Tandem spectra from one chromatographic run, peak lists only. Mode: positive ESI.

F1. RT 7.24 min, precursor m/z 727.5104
[727.5098, 100]; [725.7777, 3]; [725.5266, 10]; [725.4067, 2]; [724.7708, 4]; [724.5376, 6]; [724.3831, 2]; [490.3219, 4]; [489.3240, 13]; [488.3185, 35]; [479.3911, 5]; [478.3860, 8]; [464.3679, 2]; [366.3209, 2]; [365.3167, 11]; [364.3126, 32]; [337.3219, 3]; [336.3180, 8]; [252.1653, 2]; [231.1833, 2]; [173.1332, 4]; [133.0743, 2]; [131.0606, 2]; [117.0639, 2]; [117.0426, 4]; [115.0840, 2]; [101.0865, 2]; [100.0825, 29]

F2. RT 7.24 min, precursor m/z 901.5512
[901.5527, 100]; [899.5358, 62]; [898.5302, 8]; [884.5497, 9]; [883.5413, 10]; [868.5602, 7]; [867.5472, 11]; [661.2964, 6]; [660.2921, 27]; [659.2876, 58]; [633.3033, 16]; [627.2423, 7]; [606.2701, 6]; [605.2696, 31]; [604.2677, 85]; [592.2605, 8]; [591.2576, 12]; [589.2403, 9]; [574.2546, 7]; [573.2540, 8]; [547.2660, 14]; [546.2607, 29]; [545.2520, 23]; [533.2471, 7]; [532.2375, 15]; [531.2371, 45]; [504.2475, 8]; [503.2401, 22]

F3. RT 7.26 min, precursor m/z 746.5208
[746.5205, 100]; [744.7415, 1]; [744.5594, 1]; [743.5291, 1]; [618.4379, 1]; [518.3835, 1]; [486.3050, 1]; [387.2999, 2]; [386.2970, 8]; [384.2015, 1]; [383.1967, 3]; [365.1862, 1]; [100.0823, 1]

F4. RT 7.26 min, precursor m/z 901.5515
[901.5508, 100]; [899.5361, 38]; [898.5238, 6]; [885.5533, 5]; [884.5461, 9]; [883.5346, 9]; [869.5292, 6]; [868.5551, 8]; [867.5483, 12]; [661.2942, 7]; [660.2906, 34]; [659.2889, 72]; [633.3004, 9]; [633.2745, 11]; [606.2708, 9]; [605.2715, 36]; [604.2686, 83]; [592.2639, 5]; [591.2605, 10]; [574.2492, 6]; [573.2470, 14]; [547.2633, 13]; [546.2612, 37]; [545.2527, 31]; [532.2409, 19]; [531.2365, 57]; [504.2426, 9]; [503.2412, 21]

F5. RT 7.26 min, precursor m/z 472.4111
[472.4117, 12]; [367.3697, 27]; [366.3652, 99]; [285.2858, 22]; [284.2828, 100]; [112.0844, 15]; [107.0207, 17]

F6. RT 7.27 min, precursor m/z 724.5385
[724.5438, 13]; [722.6117, 5]; [722.5055, 14]; [721.5095, 46]; [551.3185, 4]; [497.3102, 6]; [490.3262, 6]; [489.3229, 28]; [488.3191, 94]; [479.3916, 8]; [478.3823, 15]; [469.2708, 4]; [366.3199, 4]; [365.3159, 15]; [364.3160, 58]; [337.3189, 4]; [336.3168, 19]; [313.2593, 5]; [252.1644, 4]; [147.0939, 5]; [146.0958, 5]; [117.0426, 7]; [101.0853, 5]; [100.0826, 100]

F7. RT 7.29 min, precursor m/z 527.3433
[527.3430, 100]; [525.4424, 1]; [525.3597, 1]; [489.2466, 1]; [488.2413, 2]; [457.2578, 2]; [456.2592, 5]; [455.2497, 2]; [416.2193, 1]; [415.2139, 3]; [270.2300, 1]; [267.0781, 1]; [253.1403, 1]; [233.0968, 1]; [209.0623, 1]; [177.1441, 1]; [137.1075, 1]; [109.0737, 1]; [91.0218, 1]

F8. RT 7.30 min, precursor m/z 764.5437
[764.5398, 85]; [762.5312, 21]; [761.5519, 31]; [727.5742, 10]; [726.5767, 12]; [523.4715, 17]; [488.3145, 13]; [364.3134, 7]; [345.2496, 14]; [313.2624, 21]; [285.2287, 15]; [260.1926, 12]; [259.1913, 14]; [241.1803, 26]; [207.0992, 32]; [193.0823, 33]; [181.0818, 10]; [173.1108, 12]; [157.0781, 10]; [145.0802, 8]; [137.1082, 10]; [131.0589, 19]; [129.0445, 17]; [117.0424, 45]; [105.0420, 7]; [100.0836, 10]; [91.0225, 8]; [90.0606, 100]

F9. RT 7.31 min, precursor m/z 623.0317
[623.0313, 100]; [558.0153, 28]; [541.0049, 10]; [540.0043, 89]; [477.9857, 33]; [475.9904, 19]; [457.9797, 5]; [455.9832, 16]; [415.9659, 13]; [413.9707, 11]; [395.9599, 4]; [393.9643, 19]; [373.9542, 4]; [353.9464, 4]; [351.9523, 8]; [333.9402, 4]; [331.9447, 10]; [291.9284, 4]; [290.9155, 4]; [289.9321, 6]; [287.9357, 4]; [269.9237, 4]

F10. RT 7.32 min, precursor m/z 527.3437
[527.3434, 100]; [525.4381, 1]; [525.3480, 1]; [525.2897, 1]; [489.2470, 1]; [488.2440, 2]; [457.2632, 1]; [456.2567, 3]; [455.2462, 1]; [416.2201, 1]; [415.2127, 3]; [270.2307, 1]; [267.0811, 1]; [253.1387, 1]

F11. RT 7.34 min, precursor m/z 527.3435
[527.3430, 100]; [525.4451, 1]; [525.3548, 1]; [489.2484, 1]; [488.2467, 3]; [457.2543, 1]; [456.2553, 4]; [455.2480, 2]; [416.2196, 1]; [415.2141, 5]; [267.0817, 1]; [253.1394, 1]; [233.0960, 1]

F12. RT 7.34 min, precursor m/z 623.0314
[623.0320, 100]; [558.0164, 26]; [541.0060, 9]; [540.0040, 83]; [478.9865, 5]; [477.9855, 32]; [475.9910, 19]; [457.9783, 6]; [455.9831, 15]; [415.9663, 12]; [413.9710, 10]; [393.9645, 17]; [353.9460, 4]; [351.9511, 7]; [331.9446, 9]; [289.9309, 5]

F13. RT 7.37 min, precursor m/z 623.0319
[623.0319, 100]; [558.0154, 29]; [541.0038, 9]; [540.0040, 89]; [478.9852, 4]; [477.9853, 34]; [475.9898, 18]; [457.9786, 6]; [455.9832, 16]; [415.9660, 11]; [413.9705, 12]; [393.9643, 23]; [373.9561, 4]; [353.9476, 5]; [352.9360, 4]; [351.9519, 9]; [349.9578, 4]; [331.9435, 12]; [329.9482, 4]; [291.9281, 4]; [289.9301, 5]; [287.9350, 4]; [269.9247, 5]

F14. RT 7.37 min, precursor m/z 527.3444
[527.3433, 100]; [525.4460, 1]; [525.3467, 1]; [489.2501, 1]; [488.2437, 2]; [457.2583, 1]; [456.2549, 4]; [455.2512, 1]; [416.2207, 1]; [415.2152, 3]; [267.0847, 1]; [253.1409, 1]; [233.0935, 1]

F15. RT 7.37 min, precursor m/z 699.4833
[699.4824, 100]; [697.6522, 2]; [697.5527, 3]; [697.4900, 2]; [696.6507, 2]; [696.5966, 1]; [696.5275, 2]; [615.4512, 4]; [614.4471, 12]; [613.4437, 25]; [528.4088, 1]; [527.4069, 3]; [312.2881, 3]; [311.2848, 11]; [237.0663, 2]

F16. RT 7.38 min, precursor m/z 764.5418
[764.5424, 46]; [762.5365, 19]; [761.5467, 42]; [725.5876, 15]; [724.6060, 6]; [523.4775, 8]; [500.3158, 6]; [492.3535, 8]; [313.2705, 8]; [299.0527, 8]; [285.2307, 8]; [279.2539, 10]; [259.1937, 19]; [241.1798, 16]; [208.1033, 10]; [207.0999, 16]; [205.0853, 6]; [193.0811, 33]; [181.0823, 6]; [167.0624, 8]; [157.0790, 6]; [137.1093, 16]; [131.0610, 12]; [129.0448, 6]; [117.0423, 21]; [95.0563, 7]; [90.0605, 100]; [72.0469, 6]

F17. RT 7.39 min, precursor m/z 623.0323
[623.0320, 100]; [559.0176, 4]; [558.0147, 28]; [541.0065, 14]; [540.0040, 96]; [478.9864, 4]; [477.9858, 35]; [475.9906, 21]; [457.9799, 7]; [455.9829, 18]; [415.9659, 14]; [413.9714, 16]; [395.9606, 4]; [393.9636, 22]; [373.9577, 5]; [351.9519, 9]; [331.9439, 11]; [329.9473, 4]; [290.9162, 5]; [289.9314, 6]; [287.9350, 4]; [269.9247, 5]

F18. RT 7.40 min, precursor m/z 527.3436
[527.3438, 100]; [525.4433, 1]; [525.3463, 1]; [489.2524, 1]; [488.2449, 2]; [457.2576, 1]; [456.2546, 4]; [455.2441, 1]; [416.2193, 1]; [415.2133, 2]; [267.0822, 1]; [253.1384, 1]; [233.0956, 2]

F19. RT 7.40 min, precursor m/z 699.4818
[699.4824, 100]; [697.4809, 1]; [615.4500, 2]; [614.4464, 12]; [613.4443, 26]; [528.4133, 2]; [527.4060, 2]; [312.2879, 1]; [311.2852, 2]

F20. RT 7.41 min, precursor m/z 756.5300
[756.5313, 100]; [754.5470, 6]; [754.4108, 1]; [753.8099, 1]; [753.5452, 15]; [753.4546, 1]; [752.5375, 2]; [724.5836, 2]; [502.3325, 1]; [500.3212, 2]; [496.3752, 1]; [488.3220, 1]; [474.2946, 1]; [429.2780, 1]; [371.0996, 2]; [355.0616, 2]; [313.2645, 1]; [299.0556, 2]; [281.0393, 1]; [272.1828, 1]; [243.1625, 1]; [231.1861, 2]; [223.0464, 1]; [185.1154, 2]; [174.1353, 1]; [173.1344, 5]; [115.0854, 3]; [80.9996, 1]

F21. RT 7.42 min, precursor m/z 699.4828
[699.4819, 100]; [615.4515, 4]; [614.4479, 12]; [613.4438, 29]; [528.4114, 1]; [527.4072, 3]; [311.2836, 3]; [237.0634, 1]

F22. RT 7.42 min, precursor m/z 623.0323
[623.0323, 100]; [558.0156, 27]; [541.0047, 10]; [540.0039, 84]; [478.9876, 4]; [477.9862, 28]; [475.9899, 18]; [457.9793, 6]; [455.9828, 14]; [415.9664, 12]; [413.9711, 10]; [395.9587, 4]; [393.9648, 17]; [353.9476, 4]; [351.9510, 8]; [331.9444, 9]; [329.9496, 4]; [290.9167, 4]; [289.9308, 5]; [269.9234, 4]

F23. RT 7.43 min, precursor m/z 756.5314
[756.5326, 100]; [754.6132, 2]; [754.5499, 6]; [754.4071, 1]; [753.7987, 1]; [753.5425, 14]; [752.5417, 3]; [725.5911, 2]; [724.5835, 5]; [501.3220, 1]; [500.3194, 3]; [496.3763, 2]; [496.2997, 1]; [444.2483, 1]; [371.2359, 1]; [371.0892, 3]; [359.0182, 1]; [355.0627, 9]; [311.2492, 1]; [299.0536, 2]; [297.0703, 1]; [224.0480, 1]; [223.0456, 3]; [193.0661, 1]; [185.1128, 1]; [173.1339, 3]; [115.0861, 3]; [100.0832, 1]

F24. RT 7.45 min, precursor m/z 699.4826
[699.4816, 100]; [697.5793, 1]; [697.4977, 1]; [615.4501, 3]; [614.4480, 10]; [613.4432, 26]; [527.4044, 4]; [312.2866, 2]; [311.2853, 5]; [237.0653, 1]

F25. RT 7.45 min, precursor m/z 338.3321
[338.3303, 20]; [296.3216, 5]; [265.0925, 5]; [257.2520, 18]; [256.2493, 100]; [177.0630, 5]; [149.1061, 4]; [121.0731, 7]; [111.0524, 4]; [95.0554, 8]; [93.0393, 7]; [88.0437, 8]

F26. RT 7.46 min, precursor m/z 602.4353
[602.4332, 38]; [600.4950, 24]; [600.4648, 22]; [599.5705, 7]; [599.5082, 19]; [599.4626, 22]; [539.4438, 8]; [343.2495, 6]; [301.2080, 8]; [257.2112, 7]; [207.1044, 7]; [205.1763, 8]; [201.1446, 14]; [193.0814, 10]; [181.0822, 6]; [173.1135, 12]; [167.0591, 7]; [159.0939, 7]; [149.1080, 7]; [131.0623, 17]; [123.0904, 9]; [117.0424, 29]; [115.0318, 7]; [109.0729, 11]; [105.0406, 16]; [91.0233, 18]; [90.0607, 100]; [81.0394, 7]

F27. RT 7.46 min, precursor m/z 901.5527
[901.5483, 100]; [899.5384, 44]; [884.5521, 11]; [883.5375, 11]; [870.5297, 18]; [869.5286, 33]; [867.5428, 8]; [866.5359, 8]; [814.5031, 13]; [757.4346, 8]; [627.2789, 10]; [626.2707, 10]; [625.2619, 22]; [623.2491, 10]; [594.2738, 16]; [593.2728, 68]; [592.2647, 22]; [591.2617, 17]; [589.2467, 8]; [574.2473, 7]; [573.2408, 25]; [572.2410, 71]; [549.2809, 7]; [548.2764, 18]; [534.2608, 7]; [533.2520, 24]; [520.2455, 31]; [519.2335, 12]

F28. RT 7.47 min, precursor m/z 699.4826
[699.4822, 100]; [697.5856, 1]; [697.5445, 1]; [696.6547, 1]; [615.4471, 2]; [614.4483, 12]; [613.4430, 30]; [528.4063, 3]; [527.4066, 5]; [362.3338, 3]; [312.2882, 1]; [311.2830, 5]; [237.0633, 1]

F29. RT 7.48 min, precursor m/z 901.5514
[901.5502, 100]; [899.5361, 35]; [884.5514, 8]; [883.5443, 9]; [870.5308, 15]; [869.5245, 24]; [815.5120, 7]; [814.5109, 12]; [631.2519, 7]; [626.2740, 7]; [625.2653, 14]; [623.2527, 6]; [605.2388, 6]; [594.2787, 21]; [593.2736, 59]; [592.2693, 26]; [591.2635, 12]; [589.2435, 6]; [574.2477, 6]; [573.2421, 35]; [572.2410, 75]; [549.2775, 7]; [548.2753, 18]; [534.2557, 12]; [533.2545, 19]; [521.2422, 8]; [520.2443, 24]; [519.2371, 7]

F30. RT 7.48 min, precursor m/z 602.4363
[602.4401, 28]; [600.5096, 19]; [600.4573, 15]; [600.4075, 7]; [599.4920, 22]; [599.4525, 23]; [545.4531, 7]; [539.4536, 7]; [325.1995, 8]; [273.2121, 7]; [207.0977, 8]; [205.1750, 9]; [202.1539, 10]; [201.1460, 29]; [199.1288, 9]; [193.0853, 11]; [181.0788, 13]; [173.1115, 24]; [159.0935, 10]; [151.0542, 7]; [131.0608, 26]; [123.0910, 11]; [119.0579, 13]; [117.0441, 44]; [105.0435, 12]; [97.0713, 18]; [91.0246, 25]; [90.0606, 100]

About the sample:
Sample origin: Moorena bouillonii
Mass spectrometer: impact HD
Shrimp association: nonshrimp
Material: cyanobacterial biomass
Setting: Guam
Extract: dichloromethane-methanol (2:1)
Latitude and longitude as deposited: 13.44 N, 144.64 E
Title: Moorena bouillonii extracts
